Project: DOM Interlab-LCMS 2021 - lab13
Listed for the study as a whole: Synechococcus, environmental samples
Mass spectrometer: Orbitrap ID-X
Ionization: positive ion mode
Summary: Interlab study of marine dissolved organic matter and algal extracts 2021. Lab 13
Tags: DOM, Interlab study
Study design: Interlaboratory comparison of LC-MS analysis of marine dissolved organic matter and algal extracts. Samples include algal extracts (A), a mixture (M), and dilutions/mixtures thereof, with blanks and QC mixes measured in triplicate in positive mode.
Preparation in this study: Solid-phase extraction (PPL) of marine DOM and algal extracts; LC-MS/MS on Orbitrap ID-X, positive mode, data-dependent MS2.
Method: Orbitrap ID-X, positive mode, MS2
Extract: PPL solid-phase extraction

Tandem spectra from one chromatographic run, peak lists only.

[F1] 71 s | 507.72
# m/z	intensité
77.98	14
84.05	16
84.13	26
111.15	23
126.18	23
138.19	26
170.25	29
173.54	71
185.18	16
194.27	24
233.81	16
253.23	17
259.35	24
269.38	43
290.25	17
315.43	23
330.49	40
347.49	67
361.52	381
362.52	90
467.50	19
474.66	23
476.70	17
490.63	36
507.63	30
507.69	44
507.72	1000
507.76	24

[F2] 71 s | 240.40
# m/z	intensité
69.10	17
73.10	15
85.11	19
99.14	23
111.15	23
114.10	46
115.10	29
130.11	98
132.13	12
145.10	50
148.14	18
152.26	25
155.19	13
158.13	75
159.13	24
166.29	27
172.27	26
173.54	43
176.16	18
177.16	23
180.28	35
180.32	30
222.30	23
222.33	43
222.37	89
223.33	28
240.36	175
240.37	83
240.40	1000
240.43	424

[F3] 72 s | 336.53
# m/z	intensité
69.10	47
83.13	103
85.11	87
89.15	139
96.14	137
97.12	49
111.15	107
126.18	214
144.21	71
144.24	91
146.85	44
162.27	823
176.21	70
194.27	73
273.14	51
304.48	381
319.45	135
319.48	95
336.48	507
336.49	94
336.51	1000
336.53	371

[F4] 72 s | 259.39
# m/z	intensité
101.12	31
116.19	155
122.18	182
124.20	153
136.21	224
137.18	46
152.22	689
154.24	378
160.26	303
164.23	231
182.26	436
186.26	173
200.29	203
212.30	148
214.32	1000
224.31	367
242.34	152
259.40	141

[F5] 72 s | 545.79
# m/z	intensité
111.15	29
126.18	22
173.54	137
204.29	26
214.32	26
260.37	334
261.37	47
286.43	1000
287.43	225

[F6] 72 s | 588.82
# m/z	intensité
126.18	54
138.19	61
146.84	35
146.85	59
164.23	49
173.54	54
173.55	48
186.26	55
204.29	48
204.33	46
236.35	42
246.14	38
246.34	43
260.37	43
268.25	34
286.43	50
293.40	678
294.41	84
311.88	34
343.49	62
361.52	126
369.84	35
433.07	37
503.58	44
552.44	46
570.80	166
571.80	55
588.82	1000

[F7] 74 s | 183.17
# m/z	intensité
57.00	170
73.01	110
91.04	75
95.18	21
98.07	56
114.08	1000
119.09	42
123.20	42
132.11	178
142.10	183
160.13	74

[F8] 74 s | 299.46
# m/z	intensité
138.19	22
138.23	18
146.85	8
164.05	7
185.28	16
192.07	9
193.29	25
224.34	129
225.35	153
236.10	9
239.38	106
252.36	216
253.37	143
254.13	11
255.35	47
267.40	19
284.42	108
299.42	17
299.42	17
299.46	1000
299.50	18

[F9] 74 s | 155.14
# m/z	intensité
67.12	47
71.12	21
73.01	893
73.15	27
79.13	23
81.11	25
81.15	28
91.04	833
95.11	30
95.14	98
95.18	22
109.07	196
109.17	49
109.21	25
114.08	1000
114.20	122
123.13	22
127.20	34
132.10	607
137.16	20
137.20	66
137.21	24
150.13	44
155.14	86
155.19	35
155.22	35
155.27	31
155.31	39

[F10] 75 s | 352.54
# m/z	intensité
74.13	227
81.11	39
85.11	84
88.16	202
97.12	42
98.16	355
100.17	122
112.19	132
116.19	208
118.20	222
132.23	120
134.21	115
142.23	256
160.26	251
174.29	1000
183.21	38
320.49	135
352.49	175
352.53	508
352.55	520

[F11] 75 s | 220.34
# m/z	intensité
55.99	10
60.10	99
83.13	73
84.13	67
85.11	44
86.15	77
88.16	69
110.17	153
111.15	63
115.09	11
128.20	152
138.12	10
146.23	110
170.25	73
174.30	108
188.28	221
190.22	10
202.32	83
220.26	34
220.32	114
220.35	1000
220.39	71

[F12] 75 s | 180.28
# m/z	intensité
57.00	23
57.02	80
73.01	49
88.13	76
91.04	31
93.16	36
103.14	39
112.08	42
114.08	90
117.09	49
120.20	181
121.21	37
122.18	41
124.20	37
130.11	25
132.11	83
134.19	32
134.23	436
138.23	35
152.22	136
162.22	30
162.25	996
173.54	58
180.24	262
180.28	1000
180.32	400

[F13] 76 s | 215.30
# m/z	intensité
55.07	25
57.09	89
67.12	51
81.15	88
91.14	54
93.10	245
95.18	152
97.12	38
99.14	50
109.21	66
114.17	106
119.20	114
123.20	1000
132.10	61
133.23	59
134.06	44
137.23	107
152.09	40
155.14	28
156.22	86
165.25	68
174.18	25
215.30	412
215.35	71

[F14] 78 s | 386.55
# m/z	intensité
69.10	56
71.08	66
71.12	116
75.12	194
83.13	236
85.11	405
87.13	295
97.12	180
99.14	329
101.16	89
111.15	337
113.14	173
115.15	53
115.19	106
127.16	292
129.18	177
131.16	79
141.16	126
143.18	70
143.21	170
145.19	95
155.19	1000
156.19	113
157.21	58
159.19	57
169.22	455
173.22	424
173.54	238
187.25	196
187.86	45
191.24	104
205.27	129
283.98	46
312.93	42
386.52	82
386.56	181

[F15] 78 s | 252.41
# m/z	intensité
59.11	21
85.11	10
99.08	11
101.16	22
114.08	10
123.20	28
124.20	34
126.14	42
127.16	10
132.10	26
146.85	14
192.29	35
206.32	29
220.31	25
234.34	68
234.38	46
235.34	27
252.34	31
252.36	63
252.37	231
252.38	68
252.41	1000
252.45	158

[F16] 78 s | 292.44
# m/z	intensité
69.10	20
85.11	18
98.16	22
111.15	18
114.17	32
117.17	24
128.20	20
135.21	35
155.18	11
173.54	23
177.27	30
187.15	11
192.33	148
201.18	15
203.20	10
215.21	17
233.31	22
249.37	20
251.29	37
260.41	35
274.41	20
292.41	168
292.44	1000
292.48	241

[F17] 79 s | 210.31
# m/z	intensité
57.10	41
85.11	8
114.08	9
115.09	18
126.19	69
129.08	12
136.18	13
146.17	36
147.11	10
150.24	22
151.22	16
152.22	14
154.21	44
164.20	9
164.27	21
173.55	31
180.23	8
192.29	49
192.33	20
195.27	332
210.25	14
210.27	12
210.28	27
210.31	1000
210.33	31
210.36	482
210.39	34

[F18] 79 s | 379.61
# m/z	intensité
71.16	66
99.14	31
105.14	32
126.18	33
126.22	23
138.19	27
146.26	39
160.26	49
173.55	25
204.28	28
217.32	39
232.31	875
233.31	149
250.33	1000
251.34	170
379.53	163
379.56	102

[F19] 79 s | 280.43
# m/z	intensité
70.13	20
112.93	11
120.20	32
149.17	20
150.17	21
216.35	27
219.27	18
220.28	25
220.35	24
221.17	12
230.33	22
234.38	37
245.37	19
248.36	48
262.37	29
262.40	47
263.36	32
263.40	50
280.37	128
280.39	143
280.43	1000
280.47	428

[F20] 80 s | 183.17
# m/z	intensité
57.00	134
73.01	220
81.15	21
91.04	130
95.18	29
109.17	23
114.08	1000
119.06	26
119.09	63
123.20	53
132.11	555
142.10	119
142.12	21
151.23	20
155.14	75
160.13	197
173.54	22
183.28	24
183.29	33
183.33	38
183.34	25

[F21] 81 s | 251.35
# m/z	intensité
59.11	146
99.08	16
101.16	161
123.20	227
146.24	27
146.85	10
146.85	12
161.27	294
189.29	161
193.28	26
207.32	35
215.29	39
233.27	12
233.29	10
233.31	52
233.32	190
233.36	47
251.30	43
251.31	23
251.35	1000
251.38	351
251.39	244
251.42	44

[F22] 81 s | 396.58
# m/z	intensité
98.16	103
111.15	84
126.18	253
138.19	1000
140.21	97
158.24	147
168.23	447
173.54	81
200.29	177
204.29	133
204.33	77
218.32	297
219.19	36
243.00	41
379.49	171
396.56	190
396.59	175
396.62	116

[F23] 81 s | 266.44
# m/z	intensité
55.07	10
127.16	19
141.19	30
157.20	10
173.54	31
180.28	25
182.30	27
190.31	19
194.24	16
202.29	28
206.32	26
220.31	22
248.34	71
248.37	35
248.41	31
249.37	26
266.37	123
266.39	64
266.40	470
266.44	1000
266.47	31

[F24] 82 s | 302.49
# m/z	intensité
70.13	58
74.13	39
85.15	56
99.14	41
110.17	32
145.19	172
146.84	20
146.85	18
146.86	25
152.22	38
154.18	17
160.27	31
162.24	227
173.54	36
201.32	73
202.31	798
246.38	32
302.44	299
302.46	74
302.48	133
302.50	1000

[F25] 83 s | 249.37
# m/z	intensité
59.11	44
97.12	19
105.14	28
124.10	17
144.22	109
158.25	166
172.27	198
187.31	550
202.29	116
203.32	74
204.28	49
205.34	37
213.31	102
231.34	332
232.31	118
249.33	107
249.37	1000
249.41	196
249.44	57

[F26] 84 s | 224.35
# m/z	intensité
57.00	74
58.12	20
73.01	55
79.13	29
91.04	35
93.16	97
98.07	88
114.08	1000
121.18	38
132.11	171
138.10	21
142.10	545
156.13	25
160.13	219
165.22	65
178.13	21
201.17	24
206.32	20
224.29	34
224.31	25
224.35	229
224.39	141

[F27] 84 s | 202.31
# m/z	intensité
55.11	203
60.10	309
69.10	45
83.13	583
84.13	153
97.16	290
98.16	234
99.14	1000
100.17	256
110.17	237
111.15	460
116.09	42
125.18	417
128.20	156
132.11	186
133.10	43
133.11	63
142.23	502
161.13	48
202.29	482
202.31	412
202.32	339

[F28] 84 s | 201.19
# m/z	intensité
55.11	26
57.00	49
57.09	34
60.10	36
67.12	25
73.01	41
81.15	87
91.04	25
93.16	34
95.18	76
105.17	24
114.08	160
115.06	30
116.09	423
119.20	23
123.20	84
132.11	1000
133.09	28
134.12	52
137.23	26
137.27	23
139.16	36
142.10	42
150.13	211
151.23	57
155.14	22
156.13	50
160.13	336
178.13	28
178.16	84
201.29	21
201.35	41

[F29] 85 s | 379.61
# m/z	intensité
71.16	69
99.14	21
105.14	64
124.20	20
146.26	24
160.26	45
173.55	35
204.28	35
217.32	27
232.31	743
233.31	123
250.33	1000
251.34	150
361.50	28
362.49	25
379.53	181
379.56	99

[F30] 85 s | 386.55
# m/z	intensité
69.10	37
75.12	68
83.13	100
85.11	217
87.13	111
97.12	67
99.14	140
101.16	53
103.14	27
111.15	194
113.14	146
115.15	41
123.13	32
127.16	112
129.18	108
131.16	128
141.16	78
145.19	58
155.19	1000
156.19	73
157.21	27
159.19	76
173.22	456
173.55	82
187.25	61
191.24	105
301.39	51
305.37	40
327.40	25
351.42	38
351.46	56
368.46	47
369.45	35
386.52	54
386.56	99
386.60	85

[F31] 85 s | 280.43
# m/z	intensité
69.14	42
81.13	47
81.15	56
95.18	44
109.17	46
109.21	41
122.19	124
123.20	341
146.85	38
146.87	28
192.29	53
207.32	45
219.33	43
235.34	53
245.37	891
263.36	120
263.40	1000
264.38	54

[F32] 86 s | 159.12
# m/z	intensité
55.07	65
55.99	274
56.39	35
56.44	34
67.12	41
69.10	100
69.14	46
71.12	105
73.01	73
77.01	65
81.11	33
85.11	106
88.57	33
91.04	79
91.14	208
95.04	48
95.18	97
96.65	32
99.14	149
113.17	44
114.08	36
115.09	195
117.19	33
117.93	34
118.08	82
121.88	40
124.50	33
126.09	45
136.08	92
154.11	63
159.20	51
159.24	1000
159.31	41

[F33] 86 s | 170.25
# m/z	intensité
55.11	153
55.99	25
56.11	53
60.10	50
69.10	31
82.15	238
83.13	567
84.13	163
86.15	121
98.16	85
110.17	232
111.15	739
115.09	107
128.20	1000
129.08	38
147.11	26
152.22	73
170.25	117
170.26	51
170.29	67
170.32	143

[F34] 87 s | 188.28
# m/z	intensité
55.11	48
60.10	75
69.10	45
82.15	145
83.13	352
84.13	281
86.15	102
98.16	61
100.17	36
110.17	153
111.15	601
114.17	42
126.18	152
128.20	1000
152.22	56
170.25	390
188.28	51

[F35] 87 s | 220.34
# m/z	intensité
80.11	50
83.13	94
84.13	128
86.15	47
110.17	65
111.15	206
115.09	18
120.18	127
126.18	115
128.20	417
138.12	15
170.25	389
174.30	62
188.28	75
202.32	57
220.26	12
220.32	101
220.35	1000
220.36	152
220.39	117

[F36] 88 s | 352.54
# m/z	intensité
74.13	182
85.11	58
86.15	90
88.16	177
98.16	193
100.17	89
118.20	152
122.15	31
142.23	125
160.26	437
173.54	162
174.29	1000
233.95	30
320.49	97
335.46	156
352.49	127
352.53	831
352.54	298
352.56	230

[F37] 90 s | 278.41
# m/z	intensité
83.13	60
85.11	79
97.12	20
111.15	82
118.20	75
126.22	35
128.20	36
129.18	54
146.23	40
149.17	52
151.21	74
166.25	219
169.22	18
173.55	34
187.15	15
201.18	34
214.13	13
217.94	13
219.27	222
228.29	15
246.38	99
260.39	34
278.38	95
278.41	957
278.45	1000
278.49	254

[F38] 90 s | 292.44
# m/z	intensité
69.10	13
85.11	20
87.13	24
95.14	27
99.14	34
115.15	23
117.17	23
139.18	17
173.54	49
201.18	21
215.21	17
219.33	21
231.34	21
233.31	42
246.36	21
246.39	22
251.29	52
269.24	15
274.42	78
275.38	38
275.41	20
292.23	17
292.41	236
292.44	1000
292.48	486

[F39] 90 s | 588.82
# m/z	intensité
81.91	48
99.91	53
107.03	57
108.95	47
129.57	51
146.84	43
146.85	77
146.86	79
163.22	76
164.97	47
166.25	56
173.54	71
173.55	65
203.88	64
204.29	108
217.09	46
222.30	533
223.30	66
224.31	533
225.32	77
235.34	70
236.25	57
238.34	339
261.35	58
347.49	339
348.49	82
460.63	88
474.66	75
488.65	184
520.71	640
521.71	236
534.74	57
552.77	336
553.77	132
570.79	65
588.82	1000

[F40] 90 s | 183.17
# m/z	intensité
57.00	130
73.01	211
81.15	20
91.04	121
95.18	37
109.07	22
109.17	21
114.08	1000
119.09	62
123.20	59
132.11	587
137.09	20
142.10	110
155.14	85
160.13	199
183.17	22
183.28	21
183.29	32
